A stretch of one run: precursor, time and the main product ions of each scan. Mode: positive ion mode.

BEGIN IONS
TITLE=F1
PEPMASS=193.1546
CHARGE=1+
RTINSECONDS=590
118.0860 100
76.0755 5
59.0732 12
58.0652 17
END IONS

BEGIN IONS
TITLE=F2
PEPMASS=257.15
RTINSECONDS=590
257.1476 6
212.0956 26
140.0681 100
123.0108 3
114.0888 4
90.0913 3
74.0966 18
72.0805 2
58.0652 3
END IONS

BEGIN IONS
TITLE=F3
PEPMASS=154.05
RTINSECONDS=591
154.0504 100
136.0392 10
133.0466 1
126.0555 29
113.0431 3
112.0387 1
110.0597 3
109.0527 31
109.0289 3
108.0444 18
107.0583 1
107.0489 1
96.0443 5
81.0336 3
80.0493 14
68.0129 1
53.0389 4
53.0023 1
END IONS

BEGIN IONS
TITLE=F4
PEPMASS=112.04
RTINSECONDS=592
112.0387 100
95.0601 11
95.0364 67
70.0288 2
68.0258 3
67.0416 5
END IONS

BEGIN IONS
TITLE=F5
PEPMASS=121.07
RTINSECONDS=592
121.0685 57
104.0660 9
103.0584 5
61.0398 81
60.0765 4
59.0689 100
59.0625 14
58.0656 39
END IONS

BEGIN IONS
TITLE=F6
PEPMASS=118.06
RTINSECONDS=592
59.0732 60
58.0652 100
END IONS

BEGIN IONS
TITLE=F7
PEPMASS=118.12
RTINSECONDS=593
59.0730 54
58.0655 100
END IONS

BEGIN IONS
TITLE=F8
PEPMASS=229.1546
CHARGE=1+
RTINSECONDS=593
229.1534 100
142.0867 24
124.0763 2
118.0863 7
114.0912 3
114.0554 5
96.0810 7
70.0651 64
68.0497 2
60.0811 5
59.0731 2
58.0653 12
END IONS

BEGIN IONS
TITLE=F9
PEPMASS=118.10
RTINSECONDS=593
59.0732 61
58.0653 100
END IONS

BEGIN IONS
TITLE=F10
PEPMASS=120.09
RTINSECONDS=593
120.0911 24
103.0624 6
102.0549 4
59.0731 6
59.0688 2
58.0655 100
END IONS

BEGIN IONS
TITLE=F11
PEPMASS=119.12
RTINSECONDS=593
60.0767 60
59.0731 35
59.0688 100
58.0652 67
END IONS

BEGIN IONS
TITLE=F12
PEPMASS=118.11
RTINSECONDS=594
59.0731 56
58.0655 100
END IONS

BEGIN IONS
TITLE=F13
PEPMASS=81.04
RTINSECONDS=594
55.9572 3
54.0343 100
53.9977 24
END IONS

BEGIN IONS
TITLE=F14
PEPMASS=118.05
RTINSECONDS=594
59.0732 59
58.0652 100
END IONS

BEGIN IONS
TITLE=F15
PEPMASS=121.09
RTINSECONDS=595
121.0935 14
104.0662 2
61.0398 100
60.0766 2
59.0688 35
58.0655 14
END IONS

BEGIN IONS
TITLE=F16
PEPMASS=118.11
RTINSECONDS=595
59.0731 55
58.0655 100
END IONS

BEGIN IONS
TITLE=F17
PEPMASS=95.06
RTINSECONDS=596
95.0599 19
74.4017 2
62.1567 3
56.4049 2
54.0343 51
53.9978 100
END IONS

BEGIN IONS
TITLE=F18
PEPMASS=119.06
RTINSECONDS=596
60.0767 50
60.0704 7
59.0731 38
59.0688 100
58.0656 68
END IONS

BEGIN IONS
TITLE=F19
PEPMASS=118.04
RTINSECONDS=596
59.0732 61
58.0653 100
END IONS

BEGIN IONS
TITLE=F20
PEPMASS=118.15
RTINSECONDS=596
59.0732 65
58.0653 100
END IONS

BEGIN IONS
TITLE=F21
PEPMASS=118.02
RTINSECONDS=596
59.0731 54
58.0655 100
END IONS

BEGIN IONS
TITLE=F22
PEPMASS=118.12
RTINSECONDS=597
59.0732 60
58.0652 100
END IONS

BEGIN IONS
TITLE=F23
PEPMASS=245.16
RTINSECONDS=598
245.1611 100
214.1201 9
175.1077 15
158.0811 30
157.0982 15
116.0711 22
115.0870 17
114.0912 4
112.0758 5
72.0805 5
71.0606 35
71.0492 6
70.0650 86
END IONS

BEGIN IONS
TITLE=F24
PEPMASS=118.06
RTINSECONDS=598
59.0730 57
58.0655 100
END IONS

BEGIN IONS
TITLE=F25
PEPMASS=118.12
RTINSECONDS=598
59.0732 61
58.0652 100
END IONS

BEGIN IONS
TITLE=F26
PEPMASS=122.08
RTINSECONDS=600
62.0431 59
62.0370 40
61.0398 100
58.0657 10
END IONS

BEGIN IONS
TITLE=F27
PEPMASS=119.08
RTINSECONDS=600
73.0840 3
62.9824 2
60.0767 68
60.0699 9
59.0732 38
59.0689 100
58.0653 74
END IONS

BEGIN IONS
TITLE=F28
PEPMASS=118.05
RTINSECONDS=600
72.0810 4
59.0731 56
58.0655 100
END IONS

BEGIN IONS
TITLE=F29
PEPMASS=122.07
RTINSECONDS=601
62.0431 64
62.0371 42
61.0399 100
58.0655 4
END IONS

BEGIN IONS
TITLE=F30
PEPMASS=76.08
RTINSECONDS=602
59.0731 60
58.0655 100
END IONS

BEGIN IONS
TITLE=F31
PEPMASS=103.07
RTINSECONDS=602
62.0431 42
62.0371 27
61.0399 100
END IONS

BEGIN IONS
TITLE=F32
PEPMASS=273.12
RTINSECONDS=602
236.8362 4
200.9427 3
190.9391 3
156.0423 100
97.0476 16
96.0443 17
84.0810 3
END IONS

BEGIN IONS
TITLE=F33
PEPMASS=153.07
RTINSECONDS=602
126.0555 4
112.0398 100
95.0364 49
92.0489 2
73.9895 2
67.0419 3
64.0244 2
END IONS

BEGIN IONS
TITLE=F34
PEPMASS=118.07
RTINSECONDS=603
72.0806 13
59.0732 64
58.0652 100
END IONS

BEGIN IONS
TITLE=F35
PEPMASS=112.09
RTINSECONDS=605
95.0601 62
95.0364 100
70.0288 3
68.0257 4
67.0420 9
57.0451 3
END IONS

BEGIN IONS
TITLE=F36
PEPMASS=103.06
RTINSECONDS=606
62.0434 43
62.0370 32
61.0397 100
END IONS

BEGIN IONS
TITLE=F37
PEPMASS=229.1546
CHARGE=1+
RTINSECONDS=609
229.1533 100
142.0867 25
124.0749 1
118.0860 2
114.0554 5
97.0478 4
96.0812 9
96.0447 4
70.0651 61
68.0497 3
60.0812 6
59.0730 2
58.0653 12
END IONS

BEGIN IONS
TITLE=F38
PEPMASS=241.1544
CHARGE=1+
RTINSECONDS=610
241.1533 100
196.0960 5
177.0287 1
173.9965 1
144.1013 1
135.0067 2
128.1069 3
116.9970 1
98.0960 2
84.0811 16
70.0650 6
58.0653 33
56.9652 3
END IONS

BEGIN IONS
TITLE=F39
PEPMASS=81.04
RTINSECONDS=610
54.0343 100
53.9977 25
END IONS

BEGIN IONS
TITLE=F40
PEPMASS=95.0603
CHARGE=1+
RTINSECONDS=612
95.0600 35
90.9399 2
74.0964 4
68.0496 5
61.0398 100
54.0343 44
53.9977 85
END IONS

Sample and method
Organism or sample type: Homo sapiens
MS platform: Q Exactive
Clinical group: resistant hypertension patients
Extract: chloroform/methanol/water (1:3:1)
Method: pHILIC, Q Exactive, positive mode MS/MS
Material: urine
Smoking: NonSmoker
Dataset: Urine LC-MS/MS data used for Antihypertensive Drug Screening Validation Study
